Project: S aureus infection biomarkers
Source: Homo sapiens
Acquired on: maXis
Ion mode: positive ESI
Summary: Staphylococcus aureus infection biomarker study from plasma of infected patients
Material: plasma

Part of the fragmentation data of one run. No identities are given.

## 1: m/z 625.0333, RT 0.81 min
393.969|4
413.978|3
415.969|3
455.985|4
475.991|4
477.989|6
540.006|16
541.008|3
558.018|6
622.029|100
623.033|33

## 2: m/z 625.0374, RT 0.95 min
331.951|3
393.969|5
413.978|4
415.974|2
455.984|3
475.996|4
477.991|6
540.006|16
541.007|4
558.017|5
622.029|100
623.032|32

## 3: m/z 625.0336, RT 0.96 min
331.955|2
393.969|3
413.978|3
455.988|4
475.992|3
477.988|6
540.008|15
541.009|4
558.017|4
622.029|100
623.031|31

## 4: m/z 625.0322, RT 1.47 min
331.953|3
393.968|4
413.977|3
455.987|4
475.993|4
477.988|6
540.007|17
541.011|4
558.019|6
622.028|100
623.030|32

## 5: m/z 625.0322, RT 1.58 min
393.969|5
413.975|3
415.972|3
455.986|3
475.991|4
477.989|7
540.006|15
541.007|4
558.015|4
622.028|100
623.032|32

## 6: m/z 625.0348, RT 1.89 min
331.951|2
393.970|4
413.976|4
455.989|4
475.992|5
477.987|7
540.006|18
541.009|4
558.015|6
622.029|100
623.030|32

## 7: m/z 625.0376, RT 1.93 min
331.955|3
393.971|5
413.979|3
415.973|2
455.987|4
475.993|4
477.987|8
540.006|15
541.009|5
558.018|5
559.017|2
622.029|100
623.032|31

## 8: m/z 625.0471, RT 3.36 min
331.950|2
393.970|4
413.975|4
415.975|3
455.985|3
475.995|4
477.992|7
540.007|19
541.010|5
558.017|6
622.029|100
623.032|35

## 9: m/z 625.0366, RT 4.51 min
331.952|3
351.958|2
393.968|5
413.974|4
415.973|3
455.987|3
475.995|3
477.990|7
540.006|14
541.007|4
558.017|6
622.029|100
623.032|31

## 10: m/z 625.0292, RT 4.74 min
331.955|2
351.960|2
393.969|4
413.978|3
415.973|2
455.990|3
475.992|4
477.989|6
540.007|16
541.011|4
558.016|6
622.029|100
623.033|33

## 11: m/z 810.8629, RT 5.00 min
118.994|5
130.066|6
141.062|6
159.090|100
160.092|10
184.071|26
187.086|24
188.070|6
188.091|6
313.113|8
313.228|47
314.229|16
315.241|7
341.222|28
342.236|8
343.212|5
370.136|6
641.253|5

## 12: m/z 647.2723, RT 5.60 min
159.091|5
190.087|5
191.086|5
217.094|5
238.119|4
239.112|6
255.112|11
271.109|6
285.125|8
286.129|6
299.097|5
299.139|100
300.143|16
303.135|4
327.132|10
441.165|8
443.181|5
647.277|16

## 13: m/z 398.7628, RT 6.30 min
86.096|8
124.999|27
133.968|12
149.010|9
163.014|42
181.024|9
184.072|12
216.976|11
283.270|8
319.199|27
331.211|11
337.207|100
338.183|9
338.212|13
339.220|17
355.209|15
373.953|7
379.307|6

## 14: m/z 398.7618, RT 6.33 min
86.090|7
102.096|6
106.987|6
124.999|18
163.014|21
181.024|14
184.073|12
216.977|13
295.191|7
313.204|15
319.193|40
320.193|6
331.222|16
337.169|7
337.206|100
338.211|15
340.216|6
357.225|12

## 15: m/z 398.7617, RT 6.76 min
86.094|3
124.998|8
163.017|15
181.022|4
184.072|10
216.983|3
262.257|3
264.269|5
295.194|3
313.206|4
319.191|20
320.198|5
331.217|15
337.204|100
338.208|12
339.215|11
355.219|6
357.231|5

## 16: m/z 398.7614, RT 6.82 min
86.094|7
124.999|12
162.943|4
163.014|31
181.026|6
184.073|13
216.977|6
313.204|9
319.194|34
320.191|6
331.216|18
337.145|4
337.205|100
338.208|20
339.221|13
340.225|4
355.214|12
360.221|5

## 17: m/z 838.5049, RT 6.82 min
86.095|6
146.981|19
184.072|100
185.073|6
262.055|4
478.330|10
502.332|9
575.476|5
575.515|5
597.488|21
598.497|6
599.499|9
721.480|9
722.485|6
777.589|4
780.554|34
781.560|6
782.564|8

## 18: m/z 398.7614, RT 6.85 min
86.093|4
115.960|4
124.998|15
163.016|20
181.031|7
184.072|14
198.972|5
216.979|9
313.207|8
319.194|31
320.192|9
331.219|9
337.204|100
338.212|15
339.224|17
340.225|4
355.216|11
357.228|5

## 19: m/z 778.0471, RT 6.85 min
86.095|8
146.982|100
147.985|4
184.074|34
185.075|7
239.234|6
465.238|7
478.335|21
479.324|5
502.327|24
503.324|9
575.507|40
576.499|6
597.342|4
597.484|57
598.491|11
721.479|46
722.492|17

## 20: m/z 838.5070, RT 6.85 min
146.983|22
164.997|7
184.072|100
185.075|7
478.331|16
502.334|9
504.346|5
575.501|12
597.478|14
721.479|19
780.553|30
781.538|16
782.574|11
835.598|5

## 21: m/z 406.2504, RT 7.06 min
86.097|15
124.999|29
163.016|28
170.997|10
184.072|100
185.010|12
189.001|10
190.999|7
199.007|8
258.009|8
262.251|9
264.267|30
333.150|7
334.164|7
335.158|9
336.168|7
352.172|7
353.193|7

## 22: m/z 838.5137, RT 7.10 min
146.980|24
184.074|100
185.079|9
262.047|6
478.343|6
479.335|5
502.311|7
575.514|5
576.500|6
597.481|10
598.489|5
599.503|5
721.471|12
722.485|6
723.495|5
780.550|28
781.553|8
782.555|4

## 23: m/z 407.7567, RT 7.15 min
86.094|10
107.085|7
124.999|18
148.992|6
157.013|7
163.017|19
169.027|5
174.990|7
181.026|6
184.073|100
189.006|9
203.019|7
221.090|5
261.065|5
264.268|13
334.165|6
335.167|13
336.170|6

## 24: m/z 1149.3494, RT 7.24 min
104.106|5
120.080|5
146.982|15
184.072|100
185.076|6
576.501|4
597.480|5
598.493|4
721.408|5
721.472|12
758.566|10
759.572|9
760.581|5
780.415|5
780.557|27
781.539|9
782.561|8

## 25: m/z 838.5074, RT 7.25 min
146.981|14
184.073|100
185.077|9
262.044|3
478.317|6
479.339|3
502.325|9
575.506|6
577.524|3
597.484|12
598.486|6
721.486|9
722.488|3
723.492|5
780.553|21
781.554|9
782.565|5
836.609|3

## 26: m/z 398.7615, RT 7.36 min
86.096|6
124.999|13
163.015|25
181.025|5
184.073|20
185.076|4
216.974|4
295.195|5
313.203|8
319.195|26
320.196|5
331.218|15
337.203|100
338.210|12
339.219|13
341.195|4
355.210|5
357.237|5

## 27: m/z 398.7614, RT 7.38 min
95.085|4
98.987|4
124.999|16
163.016|21
184.071|13
216.978|11
311.296|11
313.204|9
319.195|19
320.196|8
321.211|4
331.216|22
337.205|100
338.207|23
339.221|13
355.215|8
356.218|5
357.227|6

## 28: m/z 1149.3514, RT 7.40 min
146.985|11
184.073|100
575.503|5
597.491|7
598.513|4
721.481|13
722.508|4
723.507|3
758.516|5
758.566|14
759.576|4
760.585|4
780.557|34
781.548|9
782.564|8

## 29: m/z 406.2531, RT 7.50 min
86.096|12
98.988|7
124.999|27
153.021|13
155.001|9
163.014|48
174.991|15
181.029|9
184.071|100
185.008|12
185.081|8
189.001|22
199.023|9
203.019|16
262.258|11
264.267|20
334.171|9
335.162|10

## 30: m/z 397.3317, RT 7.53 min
86.098|4
124.998|15
163.014|21
164.020|4
181.026|7
184.073|23
216.977|7
262.253|3
295.193|4
313.205|8
319.195|25
320.196|8
331.216|12
337.203|100
338.208|17
339.222|14
355.215|7
357.226|5

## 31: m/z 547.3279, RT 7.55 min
163.021|6
184.072|14
263.044|9
274.005|5
319.109|57
320.111|9
375.171|100
376.174|22
431.230|27
432.226|6
478.333|6
487.306|7
509.277|5

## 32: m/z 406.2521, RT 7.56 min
124.998|23
153.991|10
154.999|17
157.015|11
163.014|39
165.020|8
174.989|18
183.033|12
184.074|100
185.011|13
189.007|28
191.000|16
212.990|8
262.253|14
263.253|9
264.270|16
334.168|32
335.162|12

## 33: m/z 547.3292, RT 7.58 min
184.072|2
263.044|5
264.050|2
319.029|2
319.108|31
320.117|11
375.171|100
376.176|19
377.172|2
431.234|22
432.241|6
433.244|2
478.332|2
487.289|7
488.303|4
509.279|4

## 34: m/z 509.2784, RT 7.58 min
154.053|5
165.095|5
184.074|9
190.961|6
337.199|7
339.213|6
434.240|5
453.210|11
507.314|5
509.279|100

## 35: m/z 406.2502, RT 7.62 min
86.097|18
131.007|7
142.978|8
157.016|9
163.015|49
176.999|8
181.026|20
184.072|100
185.018|11
189.004|30
215.029|10
262.251|16
264.258|13
334.170|13
335.132|10
335.160|21
336.180|9
337.166|7

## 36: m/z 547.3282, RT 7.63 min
184.072|3
263.050|21
319.112|51
319.166|3
320.076|3
320.113|10
321.110|3
337.227|2
375.175|100
376.178|29
377.188|7
393.180|2
431.236|27
432.242|12
433.236|3
487.293|8
488.290|3
509.261|4

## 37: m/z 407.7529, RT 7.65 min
102.089|7
124.999|23
130.998|9
157.013|9
163.014|41
166.998|9
169.001|7
170.993|8
174.989|11
181.023|9
184.072|100
185.012|10
185.077|8
189.006|25
258.005|7
264.270|23
334.168|10
335.168|12

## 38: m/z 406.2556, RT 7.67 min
86.095|8
124.996|19
155.002|10
163.014|31
168.989|5
169.017|8
174.988|5
176.980|8
179.026|6
184.073|100
189.004|22
203.016|6
262.248|12
264.264|14
283.262|6
334.172|7
335.159|7
352.172|8

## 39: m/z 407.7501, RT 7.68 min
124.999|24
140.984|10
153.022|12
163.013|48
174.987|18
176.984|12
181.048|8
184.074|100
185.011|17
185.075|15
189.003|19
199.028|9
203.022|9
262.252|13
264.267|16
333.150|11
334.167|19
335.168|11

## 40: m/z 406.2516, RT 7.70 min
125.001|21
136.999|7
140.983|7
157.019|6
163.013|17
171.031|6
181.028|8
184.073|100
185.078|6
189.006|15
203.020|12
225.041|7
255.071|6
262.251|14
264.266|18
283.269|7
334.167|11
335.163|10

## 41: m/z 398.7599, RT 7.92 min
86.096|15
115.964|7
124.998|32
150.955|6
163.016|34
164.019|6
184.071|49
264.273|13
283.266|6
313.209|8
319.187|18
321.202|8
331.214|27
337.201|100
338.209|18
339.212|22
341.237|6
357.224|10

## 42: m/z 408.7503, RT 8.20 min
86.097|7
124.997|13
136.999|11
154.998|8
157.016|7
159.008|8
163.014|33
174.990|7
179.012|7
181.022|7
184.071|100
185.012|14
185.075|12
189.005|16
190.999|10
234.950|8
262.253|10
264.267|21

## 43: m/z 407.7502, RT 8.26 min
125.001|36
140.982|7
163.015|23
167.034|7
174.985|8
176.989|8
181.024|17
184.072|100
185.073|9
187.001|9
189.006|23
191.001|9
201.009|10
203.022|17
262.253|18
264.268|27
334.166|8
335.168|8

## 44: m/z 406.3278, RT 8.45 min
102.096|4
125.001|10
130.997|4
140.976|4
163.016|12
170.996|6
174.989|7
178.997|3
181.021|5
184.073|100
185.075|4
189.005|11
191.008|4
199.026|4
262.255|10
264.268|24
265.269|7
334.166|6

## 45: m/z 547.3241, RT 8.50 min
104.106|4
184.073|5
263.047|12
319.109|18
320.107|5
375.169|100
376.174|24
431.240|30
432.228|4
487.298|5

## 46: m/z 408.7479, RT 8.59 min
98.983|6
124.967|5
124.997|20
130.998|4
142.977|6
163.017|17
167.005|4
170.995|5
174.985|8
184.074|100
185.013|4
189.006|9
190.998|5
203.018|6
262.250|8
264.265|35
265.274|13
335.173|7

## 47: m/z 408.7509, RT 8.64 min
86.097|7
124.998|13
149.010|7
163.015|24
171.004|4
174.985|5
176.979|4
184.072|100
184.985|8
189.005|20
191.002|4
205.012|5
215.023|7
253.058|5
262.255|5
264.267|20
265.271|8
334.132|4

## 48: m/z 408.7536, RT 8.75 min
125.000|22
130.999|4
149.009|5
163.015|10
164.993|4
166.994|4
170.993|5
174.990|7
181.023|5
184.037|8
184.073|100
185.010|5
185.081|9
189.007|6
203.024|6
262.253|8
264.268|31
265.273|8

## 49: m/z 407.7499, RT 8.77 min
82.065|4
86.096|5
125.001|12
143.000|3
153.021|4
157.015|3
163.016|11
174.993|4
176.985|4
181.029|3
184.072|100
185.011|5
185.077|6
189.007|5
190.999|3
262.251|12
264.267|35
265.271|4

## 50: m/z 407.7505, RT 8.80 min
86.099|8
125.000|24
161.007|6
163.010|8
171.029|3
174.987|4
176.979|5
184.072|100
185.029|3
185.078|7
189.002|12
201.012|3
225.042|3
262.255|15
263.253|4
264.267|48
265.268|7
334.142|3

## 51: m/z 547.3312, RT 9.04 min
251.049|5
263.046|13
319.103|34
320.106|10
375.169|100
376.178|10
393.174|6
431.233|22
432.232|7
487.296|22
493.994|6

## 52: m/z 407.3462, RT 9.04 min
82.066|4
86.096|5
95.089|2
121.100|2
125.000|17
130.999|2
135.113|3
155.005|2
163.014|3
184.073|100
185.076|4
186.074|2
189.011|3
205.194|2
262.251|15
263.254|6
264.269|49
265.273|7

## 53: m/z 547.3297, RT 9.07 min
111.111|5
263.046|14
319.109|41
320.112|12
375.168|100
376.173|27
431.233|21
432.239|10
487.300|13
494.016|5
545.470|6

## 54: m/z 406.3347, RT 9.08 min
86.098|7
109.102|2
124.999|10
163.011|3
181.028|3
184.072|100
185.079|7
191.000|2
195.068|2
203.016|3
262.099|2
262.254|12
263.253|3
264.265|30
265.269|8

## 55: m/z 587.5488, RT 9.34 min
558.019|6
587.545|100

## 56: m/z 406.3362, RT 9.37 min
86.097|2
124.996|6
163.014|2
184.072|100
185.078|4
186.073|6
262.254|13
264.268|23
265.272|9

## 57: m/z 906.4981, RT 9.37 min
104.105|9
184.073|21
203.056|3
222.085|4
283.021|11
283.996|8
284.990|5
303.989|10
305.981|100
306.977|10
307.982|6
355.075|6
356.077|4
359.029|3
628.506|3
628.542|4
849.463|4
906.485|16

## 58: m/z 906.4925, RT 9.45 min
146.982|4
184.069|10
283.017|15
289.983|3
299.074|4
303.996|4
305.916|3
305.979|100
306.984|15
307.989|4
341.310|3
355.070|3
429.097|6
441.245|3
601.508|3
627.529|7
904.482|4
906.498|11

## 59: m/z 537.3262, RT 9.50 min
147.117|4
253.042|100
254.047|15
255.044|5
271.050|11
281.294|5
282.278|38
283.290|5
309.105|92
310.110|25
311.126|6
365.116|6
365.166|96
366.170|28
383.177|4
421.229|15
422.238|5
499.276|14

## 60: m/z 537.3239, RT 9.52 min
253.043|73
254.049|10
271.052|6
281.301|5
282.278|46
283.271|7
299.307|4
307.109|5
309.105|100
310.109|10
311.092|4
327.112|4
365.165|62
366.172|17
383.192|4
421.226|10
499.272|10

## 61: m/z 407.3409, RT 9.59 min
86.098|4
124.999|11
184.072|100
185.076|4
262.249|13
263.259|2
264.267|29
265.271|7
405.165|2
405.325|3

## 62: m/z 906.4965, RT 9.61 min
146.984|6
184.074|13
206.043|4
225.044|4
239.090|7
267.999|4
283.017|13
299.059|4
305.980|100
306.980|17
307.986|4
355.070|9
359.028|5
601.528|4
627.525|4
649.526|4

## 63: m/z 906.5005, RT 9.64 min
104.105|9
184.073|11
203.175|4
239.090|4
283.017|14
283.984|7
303.980|5
305.982|100
306.979|13
307.977|5
355.069|6
357.085|3
359.038|5
602.245|4
627.473|3
649.513|4
804.546|3
906.510|13

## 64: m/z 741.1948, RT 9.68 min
167.054|49
168.053|10
184.073|92
225.041|30
239.094|47
281.052|23
282.051|10
299.062|100
300.061|19
301.061|16
344.976|23
345.977|11
355.071|21
359.030|35
360.033|9
361.028|11
415.033|25
429.094|11

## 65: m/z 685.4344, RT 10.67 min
685.347|7
685.434|100
685.577|4

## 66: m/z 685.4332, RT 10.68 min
685.434|100

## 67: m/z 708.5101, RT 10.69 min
383.139|6
431.079|5
439.200|22
495.193|9
495.268|84
496.265|22
497.267|9
551.324|100
552.283|7
552.333|35
553.321|5
607.326|5
607.390|68
608.389|38
609.360|6
663.451|42
664.453|15
665.450|11

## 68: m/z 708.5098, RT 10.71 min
383.146|5
439.201|35
440.204|9
495.268|95
496.225|6
496.267|18
497.265|5
551.223|5
551.270|5
551.324|100
552.237|5
552.336|20
553.317|6
607.389|65
608.394|17
663.453|39
664.452|23
665.468|6
